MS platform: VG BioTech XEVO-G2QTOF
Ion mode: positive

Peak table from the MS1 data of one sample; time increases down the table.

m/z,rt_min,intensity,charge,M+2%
112.519,9.78,5.2e2,-,-
221.972,9.78,3.1e2,-,-
255.233,9.79,4.4e2,-,-
141.982,9.80,4.8e2,-,-
223.988,9.80,3.7e2,-,-
186.980,9.81,5.8e2,-,-
255.236,9.82,4.0e2,-,-
190.958,9.82,3.2e2,-,-
91.501,9.82,3.1e2,-,-
281.245,9.82,3.3e2,-,-
90.507,9.83,5.3e2,-,-
255.231,9.84,4.1e2,1,-
113.016,9.84,5.3e2,-,-
131.534,9.84,3.1e2,-,-
223.989,9.86,3.6e2,-,-
186.983,9.90,4.6e2,-,-
255.237,9.92,4.1e2,-,-
223.989,9.92,4.1e2,-,-
188.956,9.92,3.2e2,-,-
131.533,9.94,3.3e2,-,-
91.504,9.95,4.8e2,-,-
182.962,9.96,3.3e2,-,-
140.995,9.98,4.8e2,-,-
223.993,9.98,4.0e2,-,-
255.233,9.98,3.4e2,-,-
281.245,9.99,3.3e2,-,-
147.931,10.00,3.2e2,-,-
223.988,10.00,3.5e2,-,-
91.506,10.01,3.3e2,-,-
279.233,10.01,3.3e2,-,-
141.979,10.01,3.3e2,-,-
90.506,10.02,8.3e2,-,-
283.264,10.02,4.6e2,-,-
279.231,10.03,3.8e2,-,-
141.986,10.03,4.2e2,-,-
112.519,10.04,6.4e2,-,-
91.503,10.04,3.7e2,-,-
131.534,10.04,5.1e2,-,-
284.907,10.06,3.9e2,-,-
223.988,10.06,4.6e2,-,-
186.984,10.07,4.3e2,-,-
223.990,10.08,3.9e2,-,-
186.981,10.08,6.0e2,-,-
279.157,10.10,4.6e2,-,-
221.971,10.12,3.3e2,-,-
112.518,10.13,6.0e2,-,-
223.988,10.13,4.7e2,-,-
140.994,10.14,4.3e2,-,-
147.930,10.14,3.2e2,-,-
141.983,10.15,5.4e2,-,-
283.263,10.15,4.7e2,-,-
91.504,10.15,3.9e2,-,-
140.997,10.15,3.7e2,-,-
141.983,10.18,5.4e2,-,-
283.264,10.18,7.6e2,-,-
140.991,10.19,3.2e2,-,-
113.017,10.20,6.3e2,-,-
149.021,10.20,3.5e2,-,-
284.909,10.20,3.3e2,-,-
188.956,10.21,3.6e2,-,-
186.982,10.21,5.7e2,1,-
140.996,10.22,3.2e2,-,-
223.987,10.24,5.9e2,-,-
140.992,10.24,3.4e2,-,-
91.504,10.24,5.2e2,-,-
156.990,10.26,3.8e2,-,-
284.912,10.27,4.1e2,-,-
112.517,10.28,5.4e2,-,-
140.995,10.28,3.7e2,-,-
182.962,10.29,3.3e2,-,-
283.258,10.29,5.0e2,-,-
149.930,10.29,3.1e2,-,-
283.269,10.29,3.7e2,-,-
91.504,10.29,3.8e2,-,-
186.981,10.30,5.0e2,-,-
91.502,10.31,4.5e2,-,-
283.263,10.34,8.7e2,-,-
255.233,10.34,3.1e2,-,-
223.983,10.34,3.2e2,-,-
284.914,10.35,3.7e2,-,-
140.998,10.35,3.5e2,-,-
284.915,10.39,3.1e2,-,-
186.982,10.42,6.2e2,-,-
182.963,10.42,3.7e2,-,-
141.986,10.43,4.2e2,-,-
283.264,10.44,7.9e2,-,-
91.505,10.44,3.9e2,-,-
173.131,10.45,4.5e2,-,-
112.519,10.46,5.3e2,-,-
255.209,10.46,5.5e2,-,-
301.218,10.46,5.3e2,1,-
173.132,10.47,6.0e2,-,-
140.996,10.47,3.9e2,-,-
223.988,10.47,6.8e2,-,-
182.963,10.47,3.3e2,-,-
301.216,10.48,5.6e2,-,-
255.212,10.48,6.0e2,-,-
439.187,10.49,3.2e2,-,-
85.075,10.50,3.7e2,-,-
91.502,10.50,3.7e2,-,-
186.981,10.51,5.8e2,-,-
255.216,10.51,3.7e2,-,-
284.910,10.52,4.6e2,-,-
182.959,10.52,3.3e2,-,-
90.509,10.53,4.0e2,-,-
182.962,10.54,3.8e2,-,-
147.932,10.54,3.4e2,-,-
188.957,10.55,3.3e2,-,-
223.988,10.55,7.7e2,-,-
141.983,10.55,6.1e2,-,-
186.978,10.56,6.2e2,-,-
131.533,10.56,5.0e2,-,-
140.994,10.56,4.1e2,-,-
182.962,10.56,4.2e2,-,-
140.998,10.58,3.3e2,-,-
283.263,10.58,7.1e2,-,-
283.259,10.59,6.3e2,-,-
199.169,10.59,4.6e2,-,-
283.264,10.60,6.9e2,-,-
113.016,10.60,5.6e2,-,-
147.931,10.60,3.1e2,-,-
267.269,10.61,4.0e2,-,-
190.957,10.61,3.5e2,-,-
85.075,10.61,3.3e2,-,-
186.982,10.61,5.1e2,-,-
182.962,10.62,4.1e2,-,-
223.986,10.63,5.2e2,-,-
223.985,10.64,5.1e2,-,-
283.260,10.66,6.6e2,-,-
188.958,10.66,3.7e2,-,-
284.910,10.68,4.8e2,-,-
283.263,10.68,8.1e2,-,-
131.534,10.68,4.7e2,-,-
284.913,10.70,4.9e2,-,-
186.980,10.70,5.7e2,1,-
140.994,10.70,4.2e2,-,-
267.266,10.70,3.3e2,-,-
284.908,10.71,3.9e2,-,-
91.502,10.72,3.3e2,-,-
267.269,10.72,4.5e2,-,-
160.982,10.72,3.6e2,-,-
284.910,10.72,5.4e2,-,-
113.016,10.73,6.3e2,-,-
284.916,10.73,3.2e2,-,-
283.261,10.73,6.8e2,-,-
156.990,10.73,3.1e2,-,-
131.533,10.73,4.5e2,-,-
141.982,10.73,4.8e2,-,-
112.519,10.73,6.6e2,-,-
91.504,10.74,4.2e2,-,-
182.960,10.74,3.2e2,-,-
223.990,10.74,5.0e2,-,-
354.408,10.76,3.5e2,-,-
223.987,10.77,3.5e2,-,-
91.503,10.77,4.4e2,-,-
101.073,10.78,3.5e2,-,-
190.957,10.79,3.8e2,-,-
131.535,10.80,3.7e2,-,-
111.523,10.80,3.6e2,-,-
101.069,10.80,3.4e2,-,-
113.019,10.81,3.2e2,-,-
147.930,10.81,4.0e2,-,-
188.958,10.81,3.6e2,-,-
149.020,10.82,3.7e2,-,-
255.231,10.83,5.2e2,-,-
268.271,10.84,5.4e2,-,-
284.267,10.84,3.9e2,-,-
275.256,10.84,3.2e2,-,-
363.316,10.84,5.9e2,-,-
336.325,10.84,4.8e2,-,-
280.266,10.85,3.3e2,-,-
408.366,10.85,3.1e2,-,-
702.521,10.85,3.1e2,-,-
284.261,10.85,3.3e2,-,-
363.310,10.86,6.1e2,1,-
746.557,10.86,5.4e2,-,-
182.961,10.86,3.8e2,-,-
280.261,10.86,4.5e2,-,-
171.148,10.86,5.2e2,-,-
263.236,10.86,4.3e2,-,-
284.913,10.87,3.4e2,-,-
241.216,10.87,3.2e2,-,-
658.509,10.87,5.2e2,-,-
702.542,10.87,4.3e2,-,-
223.987,10.87,4.2e2,-,-
526.436,10.87,4.7e2,1,-
279.233,10.87,4.7e2,-,-
299.263,10.87,3.2e2,-,-
255.226,10.87,4.2e2,-,-
102.128,10.87,3.9e2,-,-
554.453,10.87,3.5e2,-,-
255.236,10.88,6.0e2,-,-
265.252,10.88,4.7e2,-,-
635.410,10.88,3.8e2,-,-
482.404,10.88,3.6e2,-,-
767.484,10.88,3.3e2,-,-
354.407,10.88,4.1e2,-,-
153.127,10.89,6.6e2,-,-
509.409,10.89,4.2e2,-,-
268.081,10.89,3.1e2,-,-
482.413,10.89,3.3e2,-,-
269.248,10.89,3.3e2,-,-
445.124,10.89,3.2e2,-,-
422.379,10.89,3.2e2,-,-
570.459,10.89,6.6e2,1,-
102.125,10.89,3.8e2,-,-
703.550,10.89,3.4e2,-,-
482.404,10.90,6.2e2,-,-
658.513,10.90,5.7e2,-,-
510.439,10.90,3.2e2,-,-
746.558,10.90,6.0e2,-,-
526.439,10.90,4.8e2,-,-
149.019,10.90,4.6e2,-,-
263.238,10.90,3.8e2,-,-
767.494,10.90,3.6e2,-,-
465.382,10.90,5.3e2,-,-
299.256,10.90,3.2e2,-,-
297.243,10.91,5.8e2,-,-
378.323,10.91,4.0e2,-,-
353.325,10.93,6.4e2,-,-
438.378,10.93,4.6e2,-,-
702.527,10.93,6.2e2,-,-
178.945,10.93,4.1e2,-,-
466.410,10.93,3.9e2,-,-
394.354,10.93,3.1e2,-,-
249.257,10.93,6.4e2,-,-
614.471,10.93,6.4e2,-,-
627.644,10.93,4.2e2,-,-
679.436,10.93,3.6e2,-,-
570.451,10.93,6.3e2,1,-
354.414,10.93,3.4e2,-,-
599.624,10.93,3.2e2,1,-
353.316,10.93,3.2e2,-,-
702.540,10.94,7.9e2,-,-
79.021,10.94,6.3e2,-,-
570.467,10.94,4.6e2,-,-
171.144,10.94,6.1e2,-,-
333.298,10.94,4.1e2,-,-
268.082,10.94,3.9e2,-,-
679.449,10.94,3.5e2,-,-
223.989,10.94,3.2e2,-,-
614.482,10.94,7.9e2,1,-
300.290,10.94,3.2e2,-,-
279.230,10.94,5.1e2,-,-
614.493,10.94,5.6e2,-,-
599.637,10.94,4.2e2,-,-
297.245,10.94,4.0e2,-,-
391.285,10.94,3.9e2,-,-
570.459,10.95,8.3e2,-,-
658.513,10.95,7.0e2,1,-
598.644,10.95,5.0e2,-,-
459.309,10.95,3.4e2,-,-
438.374,10.95,5.6e2,-,-
466.405,10.95,4.5e2,-,-
333.303,10.95,4.4e2,-,-
421.359,10.96,5.1e2,-,-
297.240,10.96,5.0e2,-,-
482.402,10.96,7.9e2,-,-
591.386,10.96,5.1e2,-,-
527.437,10.96,4.0e2,-,-
284.267,10.97,7.3e2,-,-
658.503,10.97,6.5e2,-,-
265.251,10.97,4.3e2,-,-
510.429,10.97,3.2e2,-,-
438.378,10.97,6.5e2,1,-
421.348,10.97,5.9e2,-,-
459.306,10.97,3.4e2,-,-
503.337,10.98,5.1e2,1,-
151.095,10.98,3.4e2,-,-
591.393,10.98,4.1e2,-,-
268.082,10.98,3.8e2,-,-
279.235,10.98,5.1e2,1,-
355.070,10.98,4.3e2,-,-
354.407,10.98,4.2e2,-,-
295.231,10.98,4.1e2,-,-
338.332,10.98,3.2e2,-,-
102.127,10.98,7.8e2,-,-
415.282,10.98,5.5e2,-,-
598.640,10.98,5.3e2,-,-
746.558,10.98,3.8e2,-,-
702.527,10.98,4.8e2,1,-
528.241,10.98,3.4e2,-,-
178.948,10.98,3.1e2,-,-
679.448,10.98,3.8e2,-,-
482.407,10.99,8.1e2,-,-
614.484,10.99,5.5e2,-,-
595.280,10.99,4.1e2,-,-
702.540,10.99,5.2e2,-,-
422.384,10.99,4.0e2,-,-
279.091,10.99,3.5e2,-,-
295.226,10.99,4.5e2,-,-
421.353,10.99,5.1e2,-,-
595.289,10.99,4.5e2,-,-
187.126,10.99,3.3e2,-,-
268.270,11.00,5.3e2,-,-
526.439,11.00,5.3e2,-,-
333.303,11.00,4.8e2,-,-
187.124,11.00,3.2e2,-,-
179.069,11.00,6.5e2,-,-
658.507,11.00,6.1e2,-,-
438.377,11.00,4.7e2,-,-
391.284,11.00,4.1e2,1,-
151.098,11.00,3.2e2,-,-
763.232,11.01,6.3e2,-,-
207.163,11.01,3.5e2,-,-
795.266,11.01,4.7e2,-,-
110.019,11.01,3.4e2,-,-
354.411,11.01,4.9e2,-,-
356.360,11.01,3.6e2,-,-
764.227,11.01,3.2e2,-,-
731.125,11.01,4.4e2,-,-
711.211,11.02,4.8e2,1,-
207.159,11.02,5.2e2,-,-
795.234,11.02,4.7e2,-,-
136.021,11.02,3.1e2,-,-
236.143,11.02,3.1e2,-,-
235.181,11.02,3.8e2,-,-
763.235,11.02,5.2e2,1,-
102.074,11.02,3.8e2,-,-
268.273,11.02,3.7e2,-,-
795.254,11.02,5.6e2,-,-
297.241,11.02,5.2e2,-,-
731.139,11.02,3.8e2,-,-
236.138,11.02,3.7e2,-,-
377.317,11.02,3.4e2,-,-
377.334,11.03,3.7e2,-,-
591.391,11.03,3.3e2,-,-
779.270,11.03,3.2e2,-,-
255.233,11.03,3.8e2,-,-
779.248,11.03,3.2e2,-,-
703.548,11.03,3.2e2,-,-
626.668,11.03,4.1e2,-,-
340.347,11.03,3.1e2,-,-
391.284,11.03,5.3e2,-,-
354.416,11.03,5.1e2,-,-
570.456,11.03,4.6e2,-,-
482.398,11.03,4.3e2,-,-
279.092,11.03,4.2e2,-,-
153.136,11.03,3.9e2,-,-
251.185,11.03,3.7e2,-,-
694.181,11.03,5.2e2,-,-
354.403,11.03,3.6e2,-,-
526.427,11.04,5.1e2,-,-
614.489,11.04,3.9e2,-,-
136.024,11.04,3.8e2,-,-
170.098,11.04,3.6e2,-,-
254.153,11.04,3.8e2,-,-
315.257,11.04,3.6e2,-,-
293.214,11.04,3.3e2,-,-
236.146,11.04,5.0e2,-,-
542.251,11.04,3.8e2,-,-
268.082,11.05,4.7e2,-,-
354.410,11.05,4.6e2,-,-
295.227,11.05,4.3e2,-,-
187.125,11.06,3.8e2,-,-
609.299,11.06,5.3e2,-,-
315.252,11.06,4.2e2,-,-
293.209,11.06,3.5e2,-,-
542.260,11.06,3.4e2,-,-
153.126,11.06,3.4e2,-,-
170.094,11.06,3.3e2,-,-
614.481,11.06,5.5e2,-,-
285.219,11.06,4.2e2,-,-
609.309,11.06,3.6e2,-,-
611.322,11.06,3.4e2,-,-
626.656,11.06,3.4e2,-,-
438.379,11.07,3.3e2,-,-
130.159,11.07,5.2e2,-,-
279.235,11.07,4.4e2,-,-
590.393,11.07,4.3e2,1,-
124.084,11.07,3.3e2,-,-
236.143,11.07,5.9e2,-,-
170.098,11.07,4.6e2,-,-
658.507,11.07,4.6e2,-,-
482.406,11.07,4.3e2,-,-
285.223,11.07,4.6e2,-,-
102.074,11.08,3.4e2,-,-
354.416,11.08,3.3e2,-,-
356.345,11.08,4.1e2,-,-
279.231,11.08,4.0e2,-,-
235.182,11.08,3.2e2,-,-
79.022,11.08,8.0e2,-,-
391.288,11.08,4.9e2,1,-
309.212,11.09,3.4e2,-,-
151.095,11.09,3.2e2,-,-
356.352,11.09,3.1e2,-,-
254.155,11.09,3.5e2,-,-
793.262,11.09,7.8e2,-,-
283.266,11.09,7.5e2,-,-
295.223,11.09,3.1e2,-,-
153.137,11.10,5.4e2,-,-
207.160,11.10,5.3e2,-,-
598.627,11.10,3.1e2,-,-
136.020,11.10,3.4e2,-,-
251.186,11.10,3.8e2,-,-
590.400,11.10,3.7e2,-,-
283.262,11.11,5.0e2,-,-
130.156,11.11,4.7e2,-,-
124.087,11.11,5.5e2,-,-
614.475,11.11,3.7e2,-,-
